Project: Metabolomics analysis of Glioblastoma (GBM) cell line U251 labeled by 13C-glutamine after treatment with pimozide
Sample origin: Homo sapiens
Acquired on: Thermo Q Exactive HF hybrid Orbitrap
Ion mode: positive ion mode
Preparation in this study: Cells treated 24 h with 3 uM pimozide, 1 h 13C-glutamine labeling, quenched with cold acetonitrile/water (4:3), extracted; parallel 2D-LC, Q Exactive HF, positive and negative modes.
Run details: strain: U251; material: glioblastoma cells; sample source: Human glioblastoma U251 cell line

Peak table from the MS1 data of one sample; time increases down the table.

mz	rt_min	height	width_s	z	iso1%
551.269	12.49	1.4e5	6	-	-
461.234	12.49	1.4e5	12	-	-
320.170	12.49	1.4e5	9	-	-
451.265	12.49	1.4e5	13	-	-
364.232	12.49	1.4e5	8	-	-
475.214	12.49	1.3e5	4	-	-
413.178	12.49	1.3e5	8	-	-
341.156	12.50	4.1e5	26	1	19
95.085	12.50	3.5e5	95	-	-
153.091	12.50	3.1e5	68	-	-
401.178	12.50	2.6e5	7	-	-
320.206	12.50	2.5e5	9	-	-
343.171	12.50	2.4e5	25	-	-
274.274	12.50	1.8e5	4	-	-
281.136	12.50	1.3e5	10	-	-
323.145	12.50	1.3e5	23	-	-
139.111	12.50	1.3e5	10	-	-
171.101	12.50	3.2e5	65	-	-
327.140	12.50	3.1e5	25	-	-
141.091	12.50	3.1e5	117	-	-
165.091	12.50	1.9e5	14	-	-
369.187	12.50	1.7e5	23	-	-
306.190	12.50	3.5e5	13	-	-
410.237	12.50	3.0e5	7	-	-
253.104	12.50	1.9e5	116	-	-
440.246	12.50	1.5e5	6	-	-
229.143	12.50	1.3e5	12	-	-
99.044	12.50	5.0e5	27	-	-
348.200	12.50	2.1e5	10	-	-
127.075	12.50	1.7e5	45	-	-
99.080	12.50	1.5e5	11	-	-
225.111	12.51	1.4e5	61	-	-
391.283	12.51	7.9e5	8	1	26
359.167	12.51	3.7e5	15	1	19
155.106	12.51	2.8e5	67	-	-
435.161	12.51	2.6e5	7	-	-
371.314	12.51	2.4e5	4	-	-
181.122	12.51	2.2e5	14	-	-
447.160	12.51	1.4e5	9	-	-
505.227	12.51	1.3e5	4	-	-
113.059	12.51	3.1e5	13	-	-
139.075	12.51	3.0e5	96	-	-
297.130	12.51	2.7e5	30	-	-
294.190	12.51	1.8e5	7	-	-
364.195	12.51	1.8e5	7	-	-
412.253	12.51	1.6e5	8	-	-
336.201	12.51	6.0e5	11	-	-
352.195	12.51	5.5e5	6	1	21
262.164	12.51	5.3e5	16	1	14
111.080	12.51	5.2e5	71	-	-
292.175	12.51	5.0e5	9	1	18
290.159	12.51	4.9e5	10	1	16
115.075	12.51	4.3e5	44	-	-
354.211	12.51	4.2e5	6	1	20
280.175	12.51	3.7e5	8	-	-
322.185	12.51	3.7e5	8	1	20
324.201	12.51	3.7e5	7	-	-
477.367	12.51	2.9e5	4	-	-
266.159	12.51	2.8e5	7	-	-
188.128	12.51	2.7e5	22	-	-
431.192	12.51	2.7e5	7	-	-
366.210	12.51	2.7e5	9	1	27
428.248	12.51	2.6e5	5	-	-
338.217	12.51	2.6e5	11	-	-
398.237	12.51	2.5e5	5	1	25
493.230	12.51	2.2e5	4	-	-
381.223	12.51	2.2e5	23	-	-
350.216	12.51	2.0e5	14	-	-
433.207	12.51	1.8e5	6	-	-
213.111	12.51	1.6e5	53	-	-
308.169	12.51	1.5e5	9	-	-
472.274	12.51	1.3e5	5	-	-
455.261	12.51	1.3e5	6	-	-
345.151	12.52	1.1e6	9	1	17
329.156	12.52	9.3e5	26	-	-
97.065	12.52	8.9e5	72	-	-
419.191	12.52	5.5e5	5	1	18
283.114	12.52	5.4e5	26	-	-
403.194	12.52	5.4e5	10	1	20
285.130	12.52	5.2e5	29	1	14
361.125	12.52	4.8e5	39	1	17
340.195	12.52	4.8e5	6	1	24
441.297	12.52	4.5e5	5	-	-
414.233	12.52	3.8e5	5	-	-
269.136	12.52	3.6e5	71	-	-
101.059	12.52	3.5e5	12	-	-
227.127	12.52	3.1e5	38	-	-
426.233	12.52	2.6e5	5	1	40
371.167	12.52	2.3e5	10	-	-
276.180	12.52	2.1e5	18	-	-
179.106	12.52	2.0e5	29	-	-
131.070	12.52	1.9e5	9	-	-
488.269	12.52	1.9e5	4	1	35
295.114	12.52	1.9e5	31	-	-
457.270	12.52	1.7e5	6	-	-
241.143	12.52	1.6e5	8	-	-
197.117	12.52	1.5e5	52	-	-
201.112	12.52	1.5e5	51	-	-
361.181	12.52	1.4e5	5	-	-
413.264	12.52	1.3e5	4	-	-
271.115	12.52	1.0e6	26	-	-
169.086	12.52	9.6e5	114	-	-
278.159	12.52	6.1e5	9	-	-
183.101	12.52	5.7e5	60	-	-
357.151	12.52	5.3e5	10	1	18
109.065	12.52	3.4e5	42	-	-
121.101	12.52	2.3e5	19	-	-
255.120	12.52	1.8e5	45	-	-
245.138	12.52	1.6e5	14	-	-
187.096	12.52	1.6e5	114	-	-
299.146	12.52	1.5e5	27	-	-
186.149	12.52	1.3e5	19	-	-
172.133	12.52	4.3e5	29	-	-
330.159	12.52	1.6e5	10	-	-
301.125	12.52	1.4e5	30	-	-
248.149	12.53	2.6e5	10	-	-
272.118	12.53	1.3e5	22	-	-
210.110	12.53	2.2e5	58	-	-
489.232	12.53	1.6e5	5	-	-
170.117	12.54	2.4e5	59	-	-
287.146	12.54	2.1e5	44	-	-
447.346	12.54	1.4e5	5	-	-
442.300	12.54	1.3e5	5	-	-
303.141	12.54	2.0e5	8	-	-
721.503	12.56	8.5e5	6	1	52
663.452	12.56	1.0e6	7	1	47
694.492	12.56	2.9e5	7	1	48
823.592	12.56	1.5e5	4	-	-
685.431	12.58	3.0e5	7	1	40
682.483	12.58	2.3e5	6	-	-
239.126	12.58	2.6e5	14	-	-
131.162	12.63	3.5e5	16	-	-
117.091	12.63	2.9e5	11	-	-
194.146	12.63	2.9e5	11	1	13
210.170	12.64	9.2e5	12	-	-
224.185	12.65	1.4e5	11	-	-
272.185	12.67	3.2e5	5	1	16
267.120	12.68	3.7e5	60	-	-
234.133	12.69	1.9e5	23	-	-
402.232	12.69	1.3e5	3	1	28
239.088	12.72	1.8e5	29	-	-
223.153	12.73	1.4e5	4	-	-
262.128	12.73	1.6e5	4	-	-
284.109	12.73	1.5e5	3	1	19
268.175	12.75	8.1e5	4	-	-
637.309	12.75	3.7e5	2	3	101
254.099	12.76	1.3e5	3	-	-
328.196	12.81	9.1e5	3	1	14
314.216	12.81	1.6e5	2	-	-
717.702	12.82	2.5e5	3	3	109
538.781	12.82	1.3e5	2	-	-
155.974	12.87	5.7e5	53	-	-
232.154	12.89	2.5e5	16	-	-
298.186	12.89	6.1e5	3	1	14
563.315	12.89	1.3e5	4	1	22
255.181	12.92	2.1e5	3	-	-
197.000	12.94	2.8e5	51	-	-
173.984	12.96	2.7e5	54	-	-
432.279	12.98	1.2e6	3	1	21
111.117	12.99	3.2e5	4	1	11
125.096	12.99	1.6e5	15	-	-
182.154	13.02	1.9e5	15	-	-
281.135	13.02	1.4e5	9	-	-
186.149	13.02	1.4e5	10	-	-
184.169	13.04	3.5e5	8	-	-
481.374	13.06	1.4e5	3	1	31
186.034	13.07	1.5e5	48	-	-
262.164	13.09	3.3e5	7	-	-
267.120	13.09	4.5e5	6	1	13
276.180	13.09	2.1e5	8	-	-
245.138	13.09	2.0e5	6	-	-
340.258	13.09	5.5e5	3	1	23
199.094	13.18	2.3e5	16	1	8
211.095	13.18	2.9e5	25	1	11
268.139	13.20	2.1e5	5	-	-
320.170	13.22	1.3e5	8	-	-
295.115	13.23	3.9e5	7	-	-
364.258	13.25	3.1e5	3	1	24
302.159	13.26	1.8e5	8	-	-
304.175	13.26	3.1e5	9	1	14
290.159	13.26	5.7e5	8	1	14
187.096	13.28	1.3e5	6	-	-
397.230	13.28	1.1e6	3	-	-
256.154	13.28	1.9e5	3	-	-
216.122	13.28	1.6e5	21	-	-
209.078	13.28	1.7e5	10	-	-
107.085	13.28	1.0e6	3	1	11
152.107	13.28	9.9e5	3	1	9
135.080	13.28	5.8e5	3	1	9
109.101	13.28	3.2e5	5	1	10
91.054	13.28	1.8e5	4	-	-
233.186	13.28	1.7e5	3	-	-
375.248	13.28	1.3e5	2	-	-
226.084	13.28	8.4e5	3	-	-
232.091	13.28	3.4e5	3	-	-
398.233	13.28	2.3e5	2	1	13
246.181	13.28	1.9e5	3	-	-
69.045	13.29	3.1e5	52	-	-
220.173	13.30	1.6e5	3	-	-
100.075	13.30	1.4e5	187	-	-
